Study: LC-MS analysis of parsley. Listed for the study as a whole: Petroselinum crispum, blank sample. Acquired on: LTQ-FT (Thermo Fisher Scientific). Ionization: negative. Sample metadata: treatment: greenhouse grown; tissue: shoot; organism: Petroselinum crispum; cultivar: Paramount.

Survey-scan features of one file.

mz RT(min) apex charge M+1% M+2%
1019.341 51.59 2.0e4 1 54 20
969.231 51.59 1.8e4 1 45 -
777.188 51.62 8.0e4 1 43 10
579.303 51.62 2.3e4 1 29 -
733.198 51.62 2.0e4 1 33 -
678.176 51.69 9.6e4 - - -
993.289 51.69 4.0e4 1 44 16
1121.277 51.69 3.0e4 1 52 22
1033.340 51.69 1.9e4 1 53 -
769.162 51.69 1.8e4 1 43 -
593.209 51.73 2.8e4 1 28 -
849.246 51.73 2.5e4 1 43 -
959.246 51.73 1.8e4 1 49 -
883.229 51.77 5.6e4 1 45 17
805.330 51.77 2.4e4 1 45 -
397.151 51.81 7.4e4 1 19 -
989.257 51.81 5.1e4 1 47 19
811.209 51.81 4.1e4 1 39 -
763.245 51.81 2.4e4 1 40 -
883.287 51.81 2.1e4 1 35 -
584.265 51.81 2.0e4 1 33 -
441.141 51.81 1.9e4 - - -
1003.460 51.81 1.8e4 1 40 -
899.282 51.84 3.2e4 1 41 -
575.271 51.84 2.8e4 1 33 -
649.992 51.84 2.1e4 - - -
1005.251 51.88 3.8e4 1 57 15
889.370 51.91 4.5e4 1 42 -
937.314 51.91 2.7e4 - - -
765.188 51.91 2.6e4 1 43 -
995.340 51.95 9.5e4 1 44 16
905.365 51.95 5.3e4 1 38 -
585.219 51.99 2.7e4 1 35 -
803.277 51.99 2.6e4 1 43 -
695.349 51.99 1.9e4 1 45 -
757.271 51.99 1.8e4 1 48 -
693.277 52.04 1.8e4 1 45 -
1257.447 52.08 2.2e4 1 64 -
767.204 52.08 2.0e4 1 35 -
1097.372 52.11 3.8e4 1 59 -
647.199 52.11 3.4e4 1 39 -
581.573 52.11 2.3e4 - - -
1101.273 52.11 2.0e4 1 50 -
483.200 52.11 1.9e4 - - -
941.460 52.15 9.0e4 1 51 12
577.287 52.15 2.4e4 1 33 -
526.174 52.15 2.4e4 - - -
510.220 52.15 2.3e4 1 24 -
581.562 52.15 2.3e4 - - -
649.978 52.15 2.1e4 - - -
1153.269 52.19 9.6e4 1 46 21
1099.388 52.19 6.0e4 1 68 18
813.376 52.19 3.4e4 1 44 -
751.212 52.19 3.1e4 1 38 -
526.188 52.19 2.6e4 - - -
677.675 52.19 2.4e4 - - -
717.204 52.19 2.4e4 1 35 -
635.256 52.19 2.4e4 1 39 -
1255.301 52.19 2.2e4 1 55 48
1053.383 52.19 1.9e4 1 76 -
1297.311 52.23 7.5e4 1 66 25
1139.384 52.23 5.6e4 1 56 -
1355.353 52.23 5.5e4 1 75 31
933.470 52.23 4.0e4 1 35 -
650.003 52.23 2.5e4 - - -
1239.269 52.23 2.1e4 1 56 -
480.440 52.23 1.9e4 - - -
587.141 52.27 5.4e4 1 36 -
581.585 52.27 2.9e4 - - -
917.460 52.27 2.8e4 1 39 -
526.196 52.27 2.7e4 - - -
661.177 52.27 2.2e4 1 38 -
709.177 52.27 2.2e4 1 33 -
613.894 52.27 2.1e4 - - -
441.250 52.27 2.0e4 - - -
577.214 52.31 6.4e4 1 32 -
1173.426 52.31 5.2e4 1 81 26
299.057 52.31 3.7e4 1 15 -
533.224 52.31 3.4e4 1 31 -
1115.383 52.31 3.1e4 1 54 -
909.470 52.31 1.8e4 - - -
669.146 52.34 5.0e4 1 36 -
971.340 52.34 3.2e4 1 55 24
610.162 52.34 2.6e4 2 80 -
907.288 52.38 9.7e4 1 44 13
1043.231 52.38 3.9e4 1 47 17
1265.322 52.38 1.8e4 1 44 47
797.230 52.41 8.2e4 1 44 12
581.567 52.41 2.0e4 - - -
526.180 52.41 2.0e4 - - -
1117.399 52.45 2.4e4 1 48 -
1241.285 52.48 5.0e4 1 57 23
1387.343 52.52 9.7e4 1 60 25
353.161 52.52 3.1e4 - - -
1413.395 52.52 2.4e4 1 82 40
789.283 52.52 2.3e4 1 34 85
1443.369 52.52 2.1e4 1 60 37
313.072 52.52 2.1e4 - - -
765.355 52.52 1.8e4 1 38 -
1141.399 52.56 7.0e4 1 64 24
941.272 52.60 8.0e4 1 42 12
845.381 52.60 6.4e4 1 39 11
1091.325 52.60 6.0e4 1 52 16
397.151 52.60 2.3e4 - - -
353.161 52.64 7.3e4 1 20 -
795.308 52.64 2.4e4 1 47 -
1207.279 52.68 6.5e4 1 56 21
819.214 52.68 4.7e4 1 44 11
603.136 52.68 4.5e4 2 57 -
709.162 52.72 6.4e4 1 32 -
527.244 52.72 5.7e4 1 28 -
559.146 52.72 5.1e4 2 49 -
581.141 52.72 3.7e4 2 62 -
713.303 52.72 2.1e4 1 37 -
383.135 52.80 4.7e4 1 18 -
699.250 52.80 3.9e4 1 27 -
681.167 52.80 3.0e4 1 30 -
781.198 52.84 5.1e4 1 44 15
747.214 52.84 2.2e4 1 38 -
583.167 52.84 2.1e4 1 27 -
493.302 52.84 1.7e4 1 26 -
791.204 52.88 9.4e4 1 38 8
577.287 52.88 3.1e4 1 34 -
687.287 52.92 5.1e4 1 34 -
553.214 52.92 3.6e4 1 22 -
1145.336 52.92 1.8e4 1 55 -
509.225 52.92 1.7e4 1 24 -
413.146 52.96 6.4e4 1 20 -
567.172 52.96 3.0e4 1 32 -
695.183 53.00 2.0e4 1 35 -
607.167 53.04 2.5e4 1 27 -
855.199 53.04 1.9e4 1 45 -
721.162 53.08 5.7e4 1 34 10
471.130 53.08 4.0e4 1 26 -
677.173 53.08 1.9e4 1 31 -
681.167 53.16 3.3e4 1 29 -
685.380 53.16 2.8e4 1 40 10
737.230 53.16 2.8e4 1 42 -
661.271 53.16 2.1e4 - - -
603.266 53.16 2.1e4 1 31 -
803.240 53.16 1.8e4 1 39 -
749.229 53.24 3.7e4 1 39 10
423.224 53.24 2.6e4 1 21 -
781.219 53.28 9.6e4 1 33 7
831.271 53.28 1.8e4 1 34 -
653.339 53.36 6.8e4 - - -
381.119 53.36 3.5e4 1 16 -
863.334 53.36 2.8e4 1 52 -
631.241 53.36 2.3e4 1 36 -
941.272 53.36 1.9e4 1 46 33
1085.314 53.36 1.8e4 1 65 20
873.339 53.40 2.8e4 1 41 -
719.219 53.48 2.6e4 - - -
855.199 53.48 1.9e4 1 32 16
654.342 53.52 2.0e4 - - -
775.302 53.56 8.0e4 1 36 7
883.229 53.61 5.6e4 1 48 13
1027.272 53.61 5.5e4 1 50 16
849.246 53.61 3.1e4 1 35 11
917.251 53.73 1.9e4 1 40 -
1267.301 53.77 5.0e4 1 61 22
771.381 53.77 3.1e4 1 38 -
825.188 53.77 2.6e4 1 43 7
1057.377 53.81 2.1e4 1 51 -
969.230 53.94 7.2e4 1 48 14
573.256 53.94 4.0e4 1 25 -
662.275 53.98 4.2e4 1 35 -
685.380 53.98 4.0e4 1 45 -
631.167 54.02 4.3e4 - - -
481.229 54.02 3.2e4 1 20 -
537.162 54.06 7.9e4 1 24 3
1117.543 54.10 4.7e4 1 54 20
471.130 54.10 3.9e4 1 29 -
775.303 54.10 2.8e4 - - -
863.334 54.14 7.4e4 1 45 12
803.204 54.14 5.4e4 1 39 -
1041.418 54.14 3.3e4 1 55 18
921.319 54.14 2.2e4 1 56 16
877.277 54.18 3.5e4 1 36 12
995.413 54.18 3.5e4 1 53 17
573.125 54.18 3.3e4 1 33 -
721.177 54.18 2.1e4 1 41 -
795.178 54.22 5.6e4 1 38 9
739.339 54.22 5.5e4 1 33 9
617.262 54.22 4.3e4 1 32 -
529.136 54.22 2.1e4 1 29 -
1307.310 54.26 3.0e4 1 83 35
635.162 54.26 2.4e4 - - -
813.225 54.30 2.3e4 1 39 -
1087.533 54.30 2.2e4 1 47 -
829.350 54.30 2.1e4 1 34 -
733.235 54.33 2.9e4 1 38 16
587.141 54.37 2.0e4 1 30 -
593.170 54.41 2.9e4 2 49 -
919.303 54.41 2.7e4 1 45 10
1231.336 54.41 1.8e4 1 65 34
593.130 54.45 5.6e4 1 29 5
535.240 54.45 4.8e4 1 24 -
403.198 54.45 3.2e4 1 23 -
705.167 54.45 1.8e4 1 42 -
679.188 54.49 3.5e4 1 31 11
993.361 54.49 2.8e4 1 55 17
997.335 54.53 3.5e4 1 53 18
743.219 54.53 2.2e4 1 38 -
873.246 54.53 1.9e4 1 35 -
951.328 54.57 9.6e4 1 49 15
651.323 54.57 5.2e4 1 34 7
625.214 54.57 4.2e4 1 30 -
771.380 54.62 3.5e4 1 43 -
620.240 54.62 1.8e4 2 51 -
580.407 54.70 2.4e4 1 30 -
531.281 54.74 4.6e4 1 26 -
957.230 54.74 2.1e4 1 51 -
435.224 54.78 2.3e4 1 20 -
598.281 54.81 1.9e4 1 29 -
949.334 54.85 7.4e4 1 42 8
1131.336 54.85 2.1e4 1 65 18
1025.293 54.89 2.4e4 1 51 17
669.146 54.89 2.2e4 1 42 -
1095.277 54.93 7.3e4 1 61 21
1307.310 54.93 2.4e4 1 61 27
535.276 54.97 5.8e4 1 27 -
637.214 55.01 3.9e4 1 29 -
835.230 55.05 6.0e4 1 38 10
943.267 55.10 8.4e4 1 47 13
779.219 55.10 2.3e4 1 46 17
1037.423 55.10 2.2e4 1 44 21
617.262 55.22 4.2e4 1 37 -
635.177 55.26 4.4e4 1 31 5
623.198 55.30 2.4e4 1 32 -
827.442 55.38 2.2e4 1 40 -
806.223 55.46 2.3e4 1 23 -
731.182 55.46 1.8e4 2 90 -
721.177 55.50 7.0e4 1 35 8
1003.251 55.50 6.2e4 1 53 18
919.303 55.54 3.2e4 1 47 -
795.178 55.62 2.3e4 1 42 -
839.205 55.62 2.1e4 1 42 -
1089.421 55.70 4.9e4 1 51 16
531.282 55.70 4.5e4 1 25 -
662.276 55.70 3.9e4 1 35 -
1211.290 55.70 3.1e4 1 47 30
781.292 55.70 2.3e4 1 37 -
1147.463 55.70 2.1e4 1 62 -
1303.375 55.70 1.8e4 1 86 -
615.153 55.74 2.4e4 - - -
581.602 55.74 2.3e4 - - -
1173.259 55.74 2.2e4 1 71 29
615.189 55.74 2.1e4 - - -
557.103 55.74 1.8e4 - - -
1231.352 55.78 9.5e4 1 61 30
557.117 55.78 3.9e4 - - -
650.020 55.78 2.3e4 - - -
163.040 55.78 2.2e4 - - -
571.183 55.78 2.1e4 1 34 -
657.055 55.78 1.9e4 1 34 -
469.151 55.82 7.4e4 1 29 -
1144.289 55.82 2.1e4 2 144 -
865.221 55.82 1.9e4 2 68 -
829.220 55.82 1.9e4 1 46 -
1173.813 55.82 1.8e4 - - -
557.144 55.85 2.9e4 - - -
526.187 55.85 2.4e4 - - -
581.574 55.85 2.4e4 - - -
557.112 55.85 2.3e4 1 17 23
739.210 55.85 2.3e4 1 32 -
613.885 55.85 1.8e4 - - -
1423.361 55.85 1.8e4 2 146 -
1139.326 55.85 1.8e4 1 67 -
349.093 55.89 4.8e4 1 16 -
1207.279 55.89 2.2e4 1 57 25
581.592 55.89 1.9e4 - - -
836.199 55.89 1.8e4 2 90 -
1115.770 55.92 3.3e4 1 30 -
953.274 55.92 2.2e4 1 69 -
163.040 55.92 1.9e4 - - -
649.996 55.92 1.8e4 - - -
526.205 55.96 1.8e4 - - -
558.122 56.00 2.3e4 - - -
957.304 56.08 2.9e4 1 48 -
943.267 56.12 9.4e4 1 50 14
819.235 56.12 5.1e4 1 32 7
919.303 56.16 8.6e4 1 46 16
539.214 56.24 2.0e4 2 78 -
829.219 56.28 5.6e4 1 38 -
769.235 56.28 1.9e4 1 37 -
1103.268 56.34 2.7e4 1 55 -
637.154 56.38 2.9e4 1 36 -
526.193 56.38 2.4e4 - - -
747.251 56.38 2.2e4 - - -
715.097 56.42 2.2e4 - - -
653.128 56.42 1.9e4 - - -
1285.268 56.45 4.0e4 1 63 38
616.147 56.45 3.2e4 1 46 -
1265.318 56.45 2.3e4 - - -
1015.348 56.45 1.9e4 1 72 -
713.150 56.49 3.0e4 - - -
1269.304 56.49 3.0e4 1 62 -
1253.331 56.49 2.7e4 - - -
617.163 56.49 2.1e4 - - -
123.238 56.49 1.9e4 - - -
581.602 56.53 5.7e4 - - -
650.025 56.53 5.5e4 - - -
613.913 56.53 4.6e4 - - -
480.454 56.53 4.0e4 - - -
923.263 56.53 3.8e4 - - -
451.125 56.53 3.3e4 - - -
442.019 56.53 2.3e4 - - -
480.463 56.53 1.9e4 - - -
123.037 56.57 7.0e4 - - -
647.199 56.57 5.2e4 1 37 -
469.136 56.57 4.9e4 - - -
615.122 56.57 2.7e4 1 35 -
246.280 56.57 2.5e4 - - -
307.082 56.57 2.3e4 - - -
615.113 56.57 2.2e4 - - -
181.072 56.57 2.1e4 - - -
1262.405 56.57 2.0e4 2 97 -
1266.323 56.57 1.9e4 - - -
615.104 56.57 1.8e4 1 49 -
719.184 56.61 8.9e4 1 32 -
1263.374 56.61 6.6e4 1 94 39
675.194 56.61 5.6e4 1 34 -
1231.219 56.61 5.3e4 1 69 -
571.183 56.61 5.1e4 - - -
1231.409 56.61 5.0e4 1 72 34
526.178 56.61 3.9e4 - - -
615.796 56.61 3.0e4 - - -
425.146 56.61 2.9e4 - - -
613.868 56.61 2.7e4 - - -
552.485 56.61 2.2e4 - - -
1231.451 56.61 2.1e4 1 54 -
1467.424 56.64 7.4e4 2 196 -
615.193 56.64 5.6e4 - - -
526.185 56.64 5.4e4 - - -
923.765 56.64 3.6e4 - - -
615.127 56.64 2.8e4 1 43 -
615.207 56.64 2.8e4 - - -
613.696 56.64 2.7e4 - - -
617.989 56.64 2.4e4 - - -
612.378 56.64 2.3e4 - - -
615.099 56.64 2.0e4 1 52 -
736.655 56.67 4.2e4 - - -
690.614 56.67 4.1e4 - - -
615.203 56.67 3.5e4 - - -
615.131 56.67 3.4e4 1 36 -
509.183 56.67 3.2e4 1 49 -
553.173 56.67 3.0e4 - - -
1159.837 56.67 2.9e4 - - -
615.118 56.67 2.3e4 1 33 -
356.455 56.67 2.0e4 - - -
924.265 56.67 1.9e4 - - -
615.109 56.67 1.9e4 - - -
471.121 56.67 1.8e4 - - -
615.226 56.67 1.7e4 1 54 -
1438.401 56.71 7.0e4 2 116 -
581.573 56.71 6.7e4 - - -
427.140 56.71 6.6e4 - - -
649.976 56.71 2.3e4 - - -
615.217 56.71 2.3e4 - - -
615.223 56.71 2.2e4 - - -
615.095 56.71 2.1e4 1 50 -
356.450 56.71 1.9e4 - - -
472.126 56.71 1.8e4 - - -
1481.904 56.74 8.0e4 2 89 -
1202.835 56.74 5.0e4 - - -
1017.364 56.74 3.9e4 1 50 -
1277.322 56.74 3.7e4 1 58 -
1173.363 56.74 3.5e4 1 79 -
409.268 56.74 2.5e4 - - -
1173.818 56.74 2.5e4 - - -
520.341 56.74 2.1e4 - - -
1409.883 56.77 8.6e4 1 45 -
1410.385 56.77 5.6e4 - - -
1338.368 56.77 3.3e4 - - -
789.274 56.77 2.6e4 - - -
873.320 56.77 2.2e4 - - -
1234.428 56.77 2.1e4 - - -
581.582 56.81 9.0e4 - - -
1452.381 56.81 8.1e4 2 164 -
1380.363 56.81 7.8e4 2 109 -
381.038 56.81 2.5e4 - - -
334.848 56.81 1.8e4 - - -
649.995 56.84 7.1e4 - - -
526.189 56.84 6.7e4 - - -
163.040 56.84 6.3e4 - - -
480.434 56.84 4.4e4 - - -
163.040 56.84 4.2e4 - - -
849.982 56.84 4.0e4 - - -
480.428 56.84 3.6e4 - - -
552.495 56.84 3.4e4 - - -
441.999 56.84 3.3e4 - - -
841.135 56.84 3.2e4 - - -
307.083 56.84 2.7e4 - - -
409.257 56.84 2.1e4 - - -
561.638 56.84 2.1e4 - - -
513.119 56.84 2.0e4 - - -
334.851 56.84 1.8e4 - - -
959.690 56.88 5.4e4 - - -
470.154 56.88 5.2e4 - - -
